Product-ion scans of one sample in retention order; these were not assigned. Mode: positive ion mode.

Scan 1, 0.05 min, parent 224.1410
(58.0655 3)
(60.0804 5)
(79.0549 4)
(93.0705 24)
(97.9692 9)
(99.9688 3)
(101.9499 8)
(121.0650 31)
(137.9650 2)
(141.9602 3)
(165.0547 100)
(166.0589 10)
(167.9114 7)
(182.9691 3)

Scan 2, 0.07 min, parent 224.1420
(60.0808 5)
(79.0535 7)
(93.0706 34)
(97.9689 10)
(101.9502 8)
(119.0517 3)
(121.0653 37)
(137.9641 3)
(141.9610 5)
(165.0551 100)
(165.9139 3)
(166.0587 13)
(167.9154 7)
(190.9337 4)

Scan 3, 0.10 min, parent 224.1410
(58.0647 4)
(79.0544 7)
(93.0705 31)
(97.9682 6)
(101.9512 11)
(119.0491 6)
(121.0655 29)
(137.9627 5)
(153.9126 4)
(165.0548 100)
(165.9152 4)
(166.0579 10)
(167.9147 5)
(185.9074 3)

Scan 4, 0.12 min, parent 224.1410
(79.0552 10)
(93.0695 32)
(97.9690 9)
(101.9492 8)
(119.0501 3)
(121.0658 28)
(122.0671 3)
(138.9749 3)
(141.9592 3)
(165.0551 100)
(165.9122 3)
(166.0581 11)
(167.9138 4)
(182.9635 4)

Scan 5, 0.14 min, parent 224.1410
(79.0554 9)
(91.0565 2)
(93.0703 26)
(94.0749 3)
(97.9694 9)
(101.9498 6)
(119.0489 5)
(121.0646 26)
(141.9358 2)
(141.9574 3)
(165.0549 100)
(166.0581 10)
(167.9111 6)
(182.9664 4)

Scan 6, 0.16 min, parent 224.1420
(58.0643 4)
(79.0547 9)
(93.0704 32)
(94.0747 4)
(97.9695 6)
(101.9493 4)
(119.0476 4)
(121.0656 33)
(122.0676 3)
(141.9527 4)
(165.0553 100)
(165.9144 3)
(166.0570 11)
(190.9294 3)

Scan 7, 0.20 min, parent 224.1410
(79.0508 3)
(79.0578 3)
(91.0568 5)
(93.0710 34)
(94.0739 4)
(97.9692 5)
(101.9508 6)
(119.0505 8)
(121.0652 32)
(138.9742 4)
(141.9572 3)
(165.0557 100)
(166.0591 13)
(167.9102 3)

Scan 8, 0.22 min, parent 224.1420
(58.0651 4)
(79.0565 5)
(93.0706 27)
(97.9694 10)
(101.9504 7)
(119.0492 5)
(121.0652 28)
(122.0686 4)
(137.9641 4)
(141.9581 3)
(165.0556 100)
(165.9103 3)
(166.0589 13)
(167.9204 3)

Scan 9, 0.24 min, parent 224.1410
(79.0548 14)
(93.0705 31)
(97.9693 8)
(101.9517 8)
(121.0654 28)
(122.0673 4)
(137.9668 4)
(141.9565 4)
(165.0556 100)
(165.9110 5)
(166.0619 9)
(167.9153 9)
(182.9615 3)
(185.9020 3)

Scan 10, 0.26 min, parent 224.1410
(60.0811 5)
(79.0540 7)
(93.0703 32)
(97.9689 9)
(101.9482 7)
(119.0481 3)
(121.0656 25)
(122.0681 5)
(141.9364 4)
(141.9610 3)
(165.0556 100)
(165.9122 3)
(166.0572 9)
(190.9327 3)

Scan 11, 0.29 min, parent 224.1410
(58.0652 3)
(79.0540 5)
(91.0534 4)
(93.0706 25)
(97.9684 7)
(101.9510 6)
(119.0481 3)
(121.0653 26)
(122.0675 5)
(141.9353 5)
(141.9578 3)
(165.0552 100)
(166.0592 13)
(167.9134 7)

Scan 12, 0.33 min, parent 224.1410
(58.0650 5)
(79.0554 9)
(93.0707 33)
(97.9689 9)
(101.9505 6)
(119.0506 6)
(121.0651 28)
(137.9651 4)
(141.9593 3)
(165.0547 100)
(166.0591 10)
(167.9144 6)
(168.9501 3)
(182.9627 4)

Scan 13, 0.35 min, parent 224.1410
(58.0652 6)
(60.0817 3)
(79.0529 9)
(93.0705 31)
(97.9697 7)
(101.9500 5)
(119.0498 4)
(121.0657 27)
(122.0696 2)
(141.9601 3)
(165.0551 100)
(165.9127 3)
(166.0588 12)
(167.9105 3)

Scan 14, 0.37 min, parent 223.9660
(79.0543 9)
(93.0701 25)
(101.9517 6)
(119.0512 6)
(121.0663 33)
(138.9729 8)
(142.9502 7)
(144.9404 7)
(146.9970 4)
(163.9772 5)
(165.0551 100)
(166.0568 7)
(166.9602 6)
(182.9633 25)

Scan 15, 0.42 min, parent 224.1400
(58.0640 3)
(60.0804 3)
(79.0539 8)
(90.9766 22)
(93.0702 28)
(94.0739 2)
(97.9681 2)
(119.0490 3)
(121.0655 23)
(158.9662 4)
(165.0553 100)
(166.0574 7)
(182.9026 2)
(206.1004 3)

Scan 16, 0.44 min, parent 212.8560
(73.0300 24)
(83.0509 18)
(98.9785 17)
(104.0099 18)
(110.0136 27)
(136.9323 87)
(152.9820 21)
(170.9880 100)
(171.9900 18)
(174.9623 18)
(175.9210 36)
(176.0343 94)
(185.0346 24)
(188.9949 25)

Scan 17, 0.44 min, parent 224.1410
(58.0647 5)
(60.0829 4)
(79.0543 6)
(93.0700 22)
(97.9695 3)
(119.0493 6)
(121.0643 25)
(138.9662 5)
(165.0553 100)
(166.0582 8)
(166.9583 8)
(183.0488 5)
(188.0881 4)
(206.1021 4)

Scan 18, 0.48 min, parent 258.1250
(85.0288 5)
(86.0969 4)
(97.0279 3)
(98.9848 16)
(104.1076 100)
(105.1106 6)
(109.0299 1)
(125.0000 11)
(127.0394 4)
(136.9308 1)
(145.0499 2)
(166.0628 2)
(184.0735 10)
(199.0369 1)

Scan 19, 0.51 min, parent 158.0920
(72.0444 19)
(76.9981 10)
(84.0448 23)
(85.0287 61)
(86.0042 12)
(97.9947 47)
(107.0004 80)
(107.9978 11)
(111.0926 71)
(112.0766 23)
(116.0058 54)
(130.0504 26)
(130.0867 100)
(131.0884 10)

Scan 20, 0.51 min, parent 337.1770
(114.0917 11)
(158.0818 65)
(175.1081 9)
(194.0813 11)
(208.0602 55)
(238.0706 23)
(253.1186 84)
(254.1208 13)
(256.0816 23)
(265.1187 9)
(283.1284 13)
(301.1399 100)
(302.1425 18)
(319.1505 17)

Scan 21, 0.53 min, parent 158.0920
(67.9925 8)
(76.9990 14)
(79.0224 8)
(85.0286 7)
(86.0038 14)
(97.9951 50)
(99.9897 6)
(107.0004 100)
(107.9974 15)
(108.9958 8)
(116.0061 54)
(117.0036 7)
(130.0867 10)
(137.0029 7)

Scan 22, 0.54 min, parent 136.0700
(67.9925 14)
(76.9987 28)
(79.0194 8)
(86.0035 37)
(94.0408 7)
(97.9955 42)
(98.9612 29)
(99.0133 9)
(107.0011 100)
(108.0012 10)
(108.0194 8)
(116.0067 81)
(117.0073 11)
(119.0348 50)

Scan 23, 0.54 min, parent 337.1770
(97.0281 14)
(158.0828 70)
(179.9633 23)
(208.0611 64)
(233.9902 13)
(238.0698 27)
(253.1185 86)
(254.1190 14)
(256.0800 28)
(261.9840 33)
(283.1227 13)
(301.1372 100)
(302.1413 15)
(319.1497 12)

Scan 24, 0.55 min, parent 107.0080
(76.0936 40)
(78.8857 100)
(80.1129 44)
(86.9982 68)
(87.0246 47)

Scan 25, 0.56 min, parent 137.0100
(58.9860 7)
(67.9928 9)
(76.9999 20)
(79.0211 13)
(86.0039 36)
(97.9943 35)
(98.9622 45)
(98.9943 5)
(107.0005 100)
(108.0163 13)
(108.9974 10)
(116.0059 60)
(117.0034 9)
(119.0385 9)

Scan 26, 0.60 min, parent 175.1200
(76.9991 11)
(79.0214 9)
(84.0445 9)
(86.0058 10)
(97.9946 50)
(98.9947 7)
(107.0006 100)
(107.9997 13)
(116.0058 73)
(130.0510 5)
(134.9565 13)
(137.0019 25)
(146.0066 8)
(158.0823 18)

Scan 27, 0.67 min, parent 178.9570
(84.9597 14)
(86.0042 17)
(97.9687 97)
(97.9948 36)
(106.9997 59)
(108.0003 10)
(108.9903 16)
(116.0045 74)
(120.9918 21)
(123.9757 12)
(134.9570 53)
(139.0015 100)
(140.9993 18)
(141.9600 26)

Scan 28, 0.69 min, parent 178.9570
(76.9980 11)
(84.9609 29)
(86.0033 16)
(90.9802 12)
(97.9691 96)
(97.9946 42)
(107.0008 74)
(116.0057 60)
(117.0045 12)
(120.9905 15)
(134.9573 59)
(139.0005 100)
(141.0001 17)
(141.9587 37)

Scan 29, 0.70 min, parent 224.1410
(58.0652 3)
(60.0808 3)
(79.0545 8)
(91.0552 3)
(93.0709 35)
(94.0744 3)
(119.0495 4)
(121.0655 30)
(122.0679 3)
(146.9988 2)
(148.9557 3)
(150.9516 2)
(165.0553 100)
(166.0587 11)

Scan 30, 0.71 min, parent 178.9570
(91.0552 6)
(97.9699 28)
(97.9937 11)
(107.0014 20)
(116.0054 18)
(119.0499 23)
(120.9910 9)
(123.0444 47)
(134.9565 23)
(136.0760 100)
(139.0010 19)
(141.9595 12)
(147.0437 20)
(165.0557 53)

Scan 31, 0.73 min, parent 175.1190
(76.9986 3)
(84.0451 34)
(97.9957 10)
(107.0010 17)
(107.9978 2)
(116.0064 13)
(129.1033 26)
(130.0510 18)
(130.0867 3)
(130.1054 2)
(134.9572 3)
(137.0028 5)
(158.0817 100)
(159.0844 9)

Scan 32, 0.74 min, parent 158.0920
(67.9939 7)
(76.9989 12)
(79.0223 9)
(85.0298 6)
(86.0040 13)
(97.9950 52)
(98.9933 8)
(107.0003 100)
(107.9947 7)
(108.9951 6)
(114.9865 8)
(116.0066 74)
(117.0042 11)
(130.0869 9)

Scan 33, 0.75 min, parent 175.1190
(76.9985 10)
(79.0222 7)
(84.0457 26)
(86.0052 7)
(97.9946 38)
(107.0006 100)
(107.9988 9)
(116.0063 76)
(129.1025 15)
(130.0513 12)
(134.9567 16)
(137.0033 23)
(158.0814 52)
(159.0837 5)

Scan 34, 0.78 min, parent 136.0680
(56.9624 10)
(67.9923 10)
(76.9989 33)
(79.0262 8)
(86.0045 37)
(94.0401 12)
(96.9605 17)
(97.9953 36)
(98.9620 59)
(98.9838 18)
(106.9996 58)
(107.9992 17)
(116.0049 100)
(119.0394 19)

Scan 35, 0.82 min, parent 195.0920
(72.9354 2)
(110.0721 2)
(113.9652 3)
(115.9368 3)
(118.9250 8)
(133.9488 17)
(134.9560 7)
(135.0446 3)
(135.9479 2)
(136.9304 3)
(138.0667 31)
(139.0715 2)
(156.9831 2)
(195.0881 100)

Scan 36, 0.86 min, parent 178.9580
(84.9608 14)
(86.0038 8)
(95.9741 8)
(97.9698 100)
(97.9949 31)
(98.9913 9)
(107.0006 44)
(107.9992 8)
(108.9951 8)
(116.0052 50)
(120.9890 20)
(134.9569 31)
(139.0009 58)
(141.9601 32)

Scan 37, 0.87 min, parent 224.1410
(58.0641 7)
(79.0565 6)
(93.0708 51)
(97.9660 6)
(101.9498 6)
(121.0648 30)
(133.9500 5)
(146.9950 8)
(148.9557 5)
(150.9516 12)
(153.9108 17)
(165.0553 100)
(166.0575 11)
(178.9447 5)

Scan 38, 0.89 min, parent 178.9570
(84.9615 13)
(95.9731 18)
(97.9690 100)
(97.9950 17)
(107.0007 36)
(108.0002 8)
(108.9950 6)
(113.9642 7)
(116.0058 26)
(120.9886 19)
(134.9565 41)
(139.0013 74)
(140.9652 5)
(141.9584 36)

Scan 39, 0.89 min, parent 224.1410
(79.0558 7)
(93.0699 27)
(97.9675 5)
(101.9501 6)
(121.0646 25)
(133.9477 4)
(146.9965 7)
(148.9565 4)
(150.9505 7)
(153.9117 11)
(165.0553 100)
(166.0579 6)
(178.9467 5)
(183.9234 4)

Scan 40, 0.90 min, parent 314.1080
(97.0288 31)
(98.0319 2)
(136.0624 100)
(137.0634 8)
(143.0162 6)
(161.0280 2)
(164.0564 5)
(178.0726 4)
(179.0384 2)
(248.0777 3)
(250.0945 2)
(278.0704 2)
(296.0791 8)
(297.0817 1)

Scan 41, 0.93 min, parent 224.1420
(79.0551 11)
(93.0707 31)
(97.9701 5)
(101.9489 8)
(119.0505 5)
(121.0656 34)
(133.9496 6)
(141.9612 5)
(148.9581 7)
(150.9524 7)
(153.9116 9)
(165.0555 100)
(166.0580 10)
(178.9488 6)

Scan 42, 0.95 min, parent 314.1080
(97.0292 42)
(98.0333 2)
(136.0629 100)
(137.0642 9)
(143.0176 4)
(153.0183 8)
(161.0268 2)
(164.0570 5)
(178.0732 4)
(179.0368 4)
(248.0790 3)
(250.0903 3)
(278.0737 2)
(296.0818 9)

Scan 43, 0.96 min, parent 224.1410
(58.0662 6)
(62.0200 4)
(79.0552 5)
(93.0698 29)
(97.9688 8)
(101.9515 7)
(119.0467 6)
(121.0661 25)
(138.9575 4)
(150.9500 5)
(153.9129 9)
(165.0555 100)
(166.0583 5)
(178.9458 4)

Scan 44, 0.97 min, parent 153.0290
(70.9424 2)
(70.9581 2)
(72.9367 41)
(79.0188 6)
(97.0300 2)
(107.0009 4)
(107.0137 3)
(111.9695 4)
(113.9643 100)
(114.9667 4)
(116.0043 4)
(125.0227 22)
(126.0269 3)
(127.0874 2)

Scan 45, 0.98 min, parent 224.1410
(79.0545 8)
(93.0696 35)
(97.9687 7)
(101.9509 4)
(119.0464 4)
(121.0658 21)
(133.9498 3)
(141.9616 5)
(150.9496 7)
(153.9120 5)
(165.0546 100)
(165.9158 4)
(166.0581 7)
(167.9124 3)

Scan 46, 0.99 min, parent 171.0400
(72.9363 10)
(81.0340 14)
(89.9401 85)
(96.9614 83)
(97.9623 11)
(107.0137 19)
(109.0293 50)
(112.9558 100)
(113.9615 16)
(125.0241 22)
(127.0387 50)
(128.9514 53)
(130.9673 82)
(153.0189 86)

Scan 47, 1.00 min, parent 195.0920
(72.9365 1)
(79.0215 1)
(110.0712 2)
(113.9636 4)
(115.9385 3)
(118.9246 13)
(133.9486 21)
(134.9560 7)
(135.0436 3)
(136.9319 3)
(138.0669 32)
(139.0650 2)
(139.0768 1)
(195.0881 100)

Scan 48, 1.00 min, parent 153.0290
(70.9427 2)
(70.9581 3)
(72.9375 49)
(79.0183 11)
(106.9989 3)
(107.0120 6)
(111.9681 2)
(111.9848 3)
(113.9639 100)
(114.9659 3)
(115.9656 2)
(116.0031 2)
(125.0234 45)
(143.0322 3)

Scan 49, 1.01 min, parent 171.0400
(71.9291 11)
(72.9374 11)
(81.0340 16)
(89.9404 91)
(96.9616 68)
(97.9629 10)
(107.0125 41)
(109.0294 69)
(112.9566 77)
(125.0236 41)
(127.0399 56)
(128.9507 51)
(130.9668 87)
(153.0191 100)

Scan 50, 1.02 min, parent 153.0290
(70.9412 3)
(70.9588 4)
(72.9372 50)
(79.0182 15)
(97.0300 3)
(106.9986 4)
(107.0127 6)
(111.9684 4)
(113.9640 100)
(114.9652 4)
(115.9646 2)
(116.0054 6)
(125.0243 36)
(126.0284 4)

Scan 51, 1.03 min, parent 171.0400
(71.9290 11)
(81.0332 19)
(89.9405 95)
(96.9607 93)
(107.0135 31)
(109.0290 65)
(112.9571 87)
(113.9632 11)
(125.0237 29)
(127.0399 58)
(128.9512 58)
(130.9671 100)
(153.0190 98)
(154.0222 10)

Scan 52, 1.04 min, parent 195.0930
(72.9379 8)
(110.0726 8)
(113.9642 14)
(114.9459 5)
(115.9393 13)
(118.9259 38)
(119.9267 4)
(133.9489 56)
(134.9561 30)
(135.0443 11)
(135.9451 4)
(136.9308 12)
(138.0668 100)
(139.0684 8)

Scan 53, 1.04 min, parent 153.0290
(70.9410 3)
(70.9578 2)
(71.9508 4)
(72.9373 47)
(79.0186 8)
(106.9999 5)
(107.0133 3)
(111.9675 4)
(112.9701 2)
(113.9641 100)
(116.0056 2)
(125.0246 29)
(126.0287 2)
(143.0369 3)

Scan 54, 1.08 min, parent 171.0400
(81.0336 16)
(89.9402 39)
(96.9608 44)
(107.0133 25)
(109.0290 58)
(112.9565 49)
(113.9633 7)
(125.0239 31)
(127.0391 56)
(128.9523 29)
(130.9667 39)
(135.0079 11)
(153.0191 100)
(154.0236 9)

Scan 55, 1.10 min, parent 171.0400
(71.9302 7)
(81.0337 14)
(89.9400 52)
(96.9619 44)
(107.0134 39)
(109.0296 54)
(112.9564 54)
(125.0247 36)
(127.0404 60)
(128.9511 28)
(130.9674 55)
(135.0085 9)
(153.0188 100)
(154.0241 11)

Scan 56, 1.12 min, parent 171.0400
(71.9288 12)
(72.9374 10)
(81.0346 11)
(89.9402 100)
(96.9620 66)
(107.0129 21)
(109.0291 35)
(112.9564 80)
(125.0242 17)
(127.0407 28)
(128.9519 38)
(130.9675 99)
(131.9318 10)
(153.0187 59)

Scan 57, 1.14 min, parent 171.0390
(71.9300 10)
(72.9377 9)
(89.9406 91)
(96.9618 66)
(107.0118 11)
(109.0305 16)
(112.9569 100)
(113.9621 10)
(125.0238 10)
(127.0404 18)
(128.9523 44)
(129.9565 7)
(130.9666 95)
(153.0188 37)

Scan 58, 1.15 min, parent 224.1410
(79.0540 5)
(93.0704 28)
(94.0730 3)
(97.9690 3)
(101.9510 7)
(113.9626 5)
(119.0469 6)
(121.0658 33)
(122.0702 3)
(137.9695 7)
(141.9570 5)
(165.0550 100)
(166.0578 8)
(178.0728 12)

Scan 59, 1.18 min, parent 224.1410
(58.0664 4)
(79.0551 9)
(93.0706 35)
(97.9677 8)
(101.9493 11)
(119.0505 5)
(121.0657 28)
(137.9617 5)
(141.9601 6)
(165.0560 100)
(165.9117 3)
(166.0601 11)
(178.0706 5)
(178.0832 5)

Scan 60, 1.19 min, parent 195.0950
(100.9133 3)
(105.9178 4)
(110.0712 4)
(113.9648 14)
(115.9374 9)
(118.9249 28)
(133.9488 39)
(134.9559 20)
(135.0434 15)
(136.9325 13)
(138.0670 100)
(139.0697 6)
(175.9194 3)
(178.9465 3)

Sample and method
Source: Camellia sinensis
Run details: material: green tea
Dataset: Interlaboratory Comparison of Untargeted Mass Spectrometry Data Uncovers Underlying Causes for Variability
